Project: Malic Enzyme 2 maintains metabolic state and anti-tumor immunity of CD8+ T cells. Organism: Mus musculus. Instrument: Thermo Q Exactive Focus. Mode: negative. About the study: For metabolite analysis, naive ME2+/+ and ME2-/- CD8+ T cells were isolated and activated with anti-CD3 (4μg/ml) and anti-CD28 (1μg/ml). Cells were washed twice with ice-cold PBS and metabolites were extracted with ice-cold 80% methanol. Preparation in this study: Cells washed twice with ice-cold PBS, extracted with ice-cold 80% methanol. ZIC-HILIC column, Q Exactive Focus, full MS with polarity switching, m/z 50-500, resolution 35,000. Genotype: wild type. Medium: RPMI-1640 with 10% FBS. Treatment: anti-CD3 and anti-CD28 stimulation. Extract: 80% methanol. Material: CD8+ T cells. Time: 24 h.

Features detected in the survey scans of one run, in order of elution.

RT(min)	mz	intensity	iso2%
15.75	116.935	4.8e5	-
15.75	203.023	4.0e5	-
15.75	109.041	1.4e5	-
15.75	286.917	1.2e5	-
15.77	304.902	1.7e5	-
15.79	228.932	8.3e5	-
15.80	76.970	1.4e6	-
15.80	312.915	1.4e5	-
15.82	176.984	1.4e6	-
15.82	171.140	8.7e5	-
15.82	138.020	4.3e5	-
15.83	73.030	6.4e5	-
15.83	306.077	1.4e5	-
15.88	142.021	1.1e6	-
15.88	134.048	3.8e5	-
15.89	199.171	1.0e6	-
15.89	134.973	3.6e5	-
15.89	224.916	2.7e5	-
15.89	204.914	1.3e5	-
15.91	114.937	1.1e6	-
15.92	172.958	1.1e6	-
15.92	244.906	1.6e5	-
15.94	310.878	1.5e5	-
15.95	296.083	1.3e5	-
15.98	196.995	6.8e5	-
16.00	106.041	2.0e5	-
16.02	76.970	1.4e6	-
16.03	566.626	2.5e5	-
16.11	132.982	4.9e5	-
16.14	178.984	1.4e5	-
16.17	176.984	9.6e5	-
16.20	279.923	2.2e5	-
16.21	106.041	1.1e6	-
16.21	115.040	6.6e5	-
16.21	109.041	2.0e5	-
16.21	240.965	1.4e5	-
16.21	304.919	1.4e5	-
16.21	91.030	1.3e5	-
16.26	199.171	1.1e6	-
16.26	202.988	9.2e5	-
16.26	171.139	8.8e5	-
16.27	76.970	1.2e6	-
16.27	172.958	1.1e6	-
16.29	115.040	6.4e5	-
16.32	394.852	1.4e5	-
16.38	130.088	4.8e5	-
16.43	99.007	1.0e6	-
16.43	625.188	8.4e5	-
16.43	171.103	6.6e5	-
16.43	191.020	6.5e5	-
16.43	156.913	1.9e5	-
16.44	115.040	6.9e5	-
16.44	220.996	4.1e5	-
16.44	264.947	2.1e5	-
16.44	88.988	1.9e5	-
16.44	216.997	1.4e5	-
16.46	172.958	1.3e6	-
16.46	217.009	1.6e5	-
16.46	346.929	1.3e5	-
16.47	76.970	1.3e6	-
16.47	133.015	5.3e5	-
16.47	276.941	3.5e5	-
16.49	132.982	5.9e5	-
16.49	236.949	1.9e5	-
16.49	181.948	1.3e5	-
16.52	254.959	2.0e5	-
16.52	262.908	1.7e5	-
16.56	106.041	4.8e5	-
16.56	328.880	1.9e5	-
16.56	109.041	1.3e5	-
16.58	90.971	2.0e5	-
16.58	178.984	1.3e5	-
16.59	202.988	1.1e6	-
16.59	222.915	1.7e5	-
16.59	194.938	1.6e5	-
16.64	217.010	1.3e5	-
16.66	172.958	1.3e6	-
16.66	132.982	6.2e5	-
16.67	111.009	1.6e5	-
16.72	106.041	4.5e5	-
16.73	171.103	6.6e5	-
16.75	72.993	2.6e5	-
16.75	280.957	2.1e5	-
16.75	118.993	1.6e5	-
16.76	115.040	7.6e5	-
16.78	218.007	1.1e6	-
16.78	191.020	7.1e5	-
16.78	250.145	1.9e5	-
16.81	75.009	4.6e5	-
16.88	217.010	1.4e5	-
16.90	76.970	1.4e6	-
16.91	131.083	1.7e6	-
16.91	121.030	1.0e6	-
16.91	114.936	5.1e5	-
16.91	187.010	3.0e5	-
16.91	179.038	2.8e5	-
16.91	279.922	2.7e5	-
16.91	219.008	2.3e5	-
16.91	160.977	1.6e5	-
16.93	202.988	1.1e6	-
16.96	73.030	6.9e5	-
16.99	115.040	7.3e5	-
16.99	178.973	6.0e5	-
16.99	285.155	1.5e5	-
16.99	171.075	1.4e5	-
17.01	213.086	5.8e5	-
17.01	178.984	1.5e5	-
17.01	122.033	1.4e5	-
17.01	289.072	1.3e5	-
17.02	127.001	7.7e5	-
17.02	173.958	2.0e5	-
17.02	251.042	1.5e5	-
17.04	106.041	5.8e5	-
17.04	216.061	1.8e5	-
17.05	76.970	1.5e6	-
17.07	175.996	1.7e5	-
17.10	176.984	8.8e5	-
17.10	154.948	6.8e5	-
17.11	146.966	7.4e5	-
17.11	138.020	4.6e5	-
17.14	178.984	1.4e5	-
17.16	179.038	2.9e5	-
17.17	76.970	1.6e6	-
17.20	106.041	1.4e6	-
17.20	109.041	2.9e5	-
17.22	146.966	8.0e5	-
17.23	217.000	3.8e5	-
17.31	106.041	8.8e5	-
17.31	127.001	6.3e5	-
17.31	109.041	1.9e5	-
17.31	92.026	1.4e5	-
17.31	132.057	1.3e5	-
17.31	91.030	1.3e5	-
17.32	76.970	1.6e6	-
17.34	121.030	9.7e5	-
17.34	146.966	8.5e5	-
17.34	115.040	7.2e5	-
17.36	203.023	7.4e5	-
17.36	73.030	5.9e5	-
17.36	201.020	3.7e5	-
17.43	154.948	8.0e5	-
17.43	216.998	1.5e5	-
17.48	179.038	3.0e5	-
17.49	76.970	1.7e6	-
17.49	127.001	6.6e5	-
17.52	141.016	2.8e5	-
17.52	159.010	1.8e5	-
17.54	138.020	4.6e5	-
17.55	76.970	1.6e6	-
17.55	155.002	7.4e5	-
17.55	178.984	2.2e5	-
17.57	78.959	1.9e6	-
17.57	121.030	1.1e6	-
17.57	73.030	6.3e5	-
17.58	176.984	7.7e5	-
17.58	235.079	2.1e5	-
17.58	109.041	1.6e5	-
17.60	255.108	7.2e5	-
17.60	178.060	3.8e5	-
17.60	277.090	1.4e5	-
17.60	271.073	1.3e5	-
17.61	195.087	4.9e5	-
17.61	293.064	2.3e5	-
17.61	331.094	1.8e5	-
17.61	174.102	1.6e5	-
17.63	154.948	9.2e5	-
17.63	172.143	1.5e5	-
17.64	196.995	1.3e6	-
17.64	156.078	3.0e5	-
17.64	301.051	1.9e5	-
17.64	178.985	1.7e5	-
17.66	145.098	1.6e6	-
17.67	227.102	2.8e5	-
17.69	78.959	1.6e6	-
17.69	121.030	1.0e6	-
17.72	115.040	7.6e5	-
17.73	121.030	9.8e5	-
17.77	154.948	8.3e5	-
17.77	91.030	1.3e5	-
17.80	176.984	7.7e5	-
17.81	78.959	1.6e6	-
17.81	155.002	6.1e5	-
17.83	279.922	2.0e5	-
17.86	145.098	8.1e5	-
17.86	171.103	6.7e5	-
17.87	76.970	1.6e6	-
17.87	154.948	8.6e5	-
17.87	155.002	6.5e5	-
17.89	95.980	4.1e5	-
17.89	210.960	2.0e5	-
17.89	254.961	1.5e5	-
18.01	121.030	1.0e6	-
18.01	138.020	4.7e5	-
18.01	279.922	2.1e5	-
18.02	106.041	1.9e6	-
18.02	115.040	6.9e5	-
18.02	109.041	4.5e5	-
18.02	132.057	2.0e5	-
18.02	107.036	1.9e5	-
18.02	82.030	1.8e5	-
